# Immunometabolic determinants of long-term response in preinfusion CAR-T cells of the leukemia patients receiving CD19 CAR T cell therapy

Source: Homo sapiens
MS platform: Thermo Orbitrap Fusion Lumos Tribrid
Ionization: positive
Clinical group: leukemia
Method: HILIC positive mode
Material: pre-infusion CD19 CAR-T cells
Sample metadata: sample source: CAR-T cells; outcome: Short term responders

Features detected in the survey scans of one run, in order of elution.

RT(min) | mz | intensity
13.89 | 103.050 | 1.2e5
13.93 | 112.087 | 7.8e5
13.93 | 126.103 | 5.9e5
13.93 | 153.114 | 3.9e5
13.93 | 138.103 | 3.0e5
13.93 | 167.129 | 1.2e5
13.94 | 194.140 | 1.2e5
13.96 | 179.093 | 4.7e5
13.96 | 96.068 | 3.0e5
13.96 | 96.056 | 2.5e5
13.96 | 189.113 | 1.3e5
13.96 | 139.098 | 9.9e4
14.01 | 137.046 | 9.6e4
14.02 | 115.087 | 7.1e5
14.02 | 179.129 | 9.8e4
14.02 | 111.044 | 9.2e4
14.02 | 223.169 | 9.1e4
14.04 | 123.080 | 9.7e5
14.04 | 114.091 | 6.5e5
14.04 | 97.065 | 5.1e5
14.04 | 313.164 | 1.4e5
14.04 | 207.138 | 1.2e5
14.04 | 224.128 | 1.1e5
14.04 | 346.222 | 1.1e5
14.04 | 191.107 | 9.7e4
14.04 | 254.139 | 9.5e4
14.05 | 127.087 | 6.3e5
14.05 | 206.140 | 9.4e4
14.06 | 131.118 | 9.7e5
14.07 | 288.181 | 1.1e5
14.07 | 197.001 | 9.1e4
14.12 | 123.055 | 8.5e5
14.12 | 121.063 | 1.3e5
14.16 | 327.180 | 9.7e4
14.17 | 97.065 | 4.2e5
14.17 | 404.228 | 9.4e4
14.19 | 220.119 | 1.1e5
14.20 | 131.118 | 9.3e5
14.20 | 115.087 | 7.4e5
14.20 | 178.285 | 1.6e5
14.20 | 135.080 | 1.2e5
14.20 | 684.203 | 1.0e5
14.20 | 324.202 | 1.0e5
14.20 | 180.138 | 9.8e4
14.21 | 245.194 | 9.3e4
14.22 | 228.124 | 1.0e5
14.24 | 343.174 | 9.1e4
14.25 | 131.118 | 9.6e5
14.25 | 341.158 | 1.0e5
14.25 | 565.566 | 9.3e4
14.30 | 137.082 | 4.0e5
14.30 | 231.135 | 1.6e5
14.30 | 164.118 | 1.4e5
14.30 | 82.048 | 1.4e5
14.30 | 256.130 | 1.3e5
14.30 | 90.055 | 1.2e5
14.30 | 203.103 | 1.2e5
14.30 | 208.119 | 1.2e5
14.30 | 179.129 | 1.1e5
14.30 | 241.119 | 9.8e4
14.30 | 168.113 | 9.7e4
14.30 | 140.118 | 9.2e4
14.32 | 135.080 | 9.2e4
14.34 | 129.102 | 4.4e5
14.35 | 127.075 | 9.0e4
14.36 | 115.087 | 6.5e5
14.36 | 100.063 | 3.4e5
14.36 | 206.104 | 1.3e5
14.37 | 123.080 | 8.8e5
14.38 | 86.084 | 4.3e5
14.40 | 127.087 | 7.0e5
14.41 | 482.405 | 9.7e4
14.43 | 125.084 | 1.3e5
14.43 | 149.132 | 9.1e4
14.46 | 565.566 | 1.1e5
14.46 | 111.044 | 9.1e4
14.47 | 178.986 | 1.0e5
14.47 | 242.212 | 9.0e4
14.49 | 181.086 | 1.0e5
14.49 | 214.108 | 9.9e4
14.49 | 207.159 | 9.6e4
14.49 | 179.129 | 9.3e4
14.50 | 113.107 | 9.8e5
14.50 | 123.080 | 7.8e5
14.50 | 367.211 | 9.8e4
14.54 | 96.056 | 3.8e5
14.54 | 125.084 | 2.4e5
14.54 | 139.097 | 1.3e5
14.54 | 100.059 | 1.2e5
14.54 | 164.101 | 9.3e4
14.54 | 285.170 | 9.1e4
14.55 | 95.060 | 8.6e5
14.55 | 82.065 | 9.0e4
14.56 | 100.063 | 4.3e5
14.56 | 200.093 | 1.7e5
14.56 | 135.080 | 1.7e5
14.56 | 141.085 | 1.2e5
14.56 | 193.108 | 1.0e5
14.56 | 369.189 | 1.0e5
14.56 | 218.104 | 9.8e4
14.57 | 113.107 | 1.0e6
14.58 | 213.112 | 9.3e4
14.59 | 123.080 | 8.0e5
14.59 | 270.279 | 9.8e4
14.59 | 283.175 | 9.6e4
14.59 | 295.227 | 9.5e4
14.61 | 124.091 | 1.3e5
14.61 | 279.232 | 1.1e5
14.63 | 180.125 | 1.1e5
14.63 | 232.119 | 1.0e5
14.63 | 270.146 | 9.2e4
14.66 | 258.170 | 9.1e4
14.68 | 110.071 | 9.8e5
14.70 | 279.159 | 1.2e5
14.74 | 124.091 | 1.2e5
14.74 | 97.065 | 4.3e5
14.74 | 341.196 | 1.1e5
14.74 | 95.049 | 1.0e5
14.75 | 113.107 | 9.4e5
14.75 | 123.080 | 8.5e5
14.75 | 408.223 | 1.0e5
14.75 | 346.222 | 9.1e4
14.78 | 118.065 | 2.8e5
14.79 | 147.113 | 3.0e5
14.80 | 131.118 | 9.6e5
14.80 | 302.196 | 1.2e5
14.80 | 332.170 | 1.1e5
14.80 | 367.211 | 9.3e4
14.80 | 161.092 | 9.2e4
14.81 | 374.217 | 1.2e5
14.81 | 309.169 | 1.1e5
14.81 | 270.170 | 1.1e5
14.81 | 165.983 | 1.0e5
14.81 | 325.164 | 9.0e4
14.82 | 123.080 | 8.8e5
14.82 | 114.091 | 6.3e5
14.82 | 109.101 | 2.5e5
14.82 | 111.080 | 2.3e5
14.82 | 302.160 | 9.9e4
14.82 | 286.165 | 9.9e4
14.82 | 230.004 | 9.7e4
14.82 | 96.081 | 9.4e4
14.82 | 300.181 | 9.4e4
14.82 | 234.112 | 9.0e4
14.86 | 239.114 | 1.0e5
14.89 | 177.077 | 1.0e5
14.91 | 179.093 | 4.8e5
14.91 | 92.037 | 2.1e5
14.91 | 155.118 | 1.1e5
14.91 | 200.997 | 9.3e4
14.92 | 95.060 | 8.7e5
14.94 | 297.170 | 9.0e4
14.96 | 113.107 | 9.9e5
14.96 | 115.050 | 5.2e5
14.96 | 145.097 | 4.9e5
14.96 | 76.039 | 4.6e5
14.96 | 86.084 | 4.5e5
14.96 | 135.066 | 1.7e5
14.97 | 115.087 | 7.4e5
14.97 | 87.092 | 6.1e5
14.97 | 190.109 | 4.2e5
14.97 | 161.082 | 3.9e5
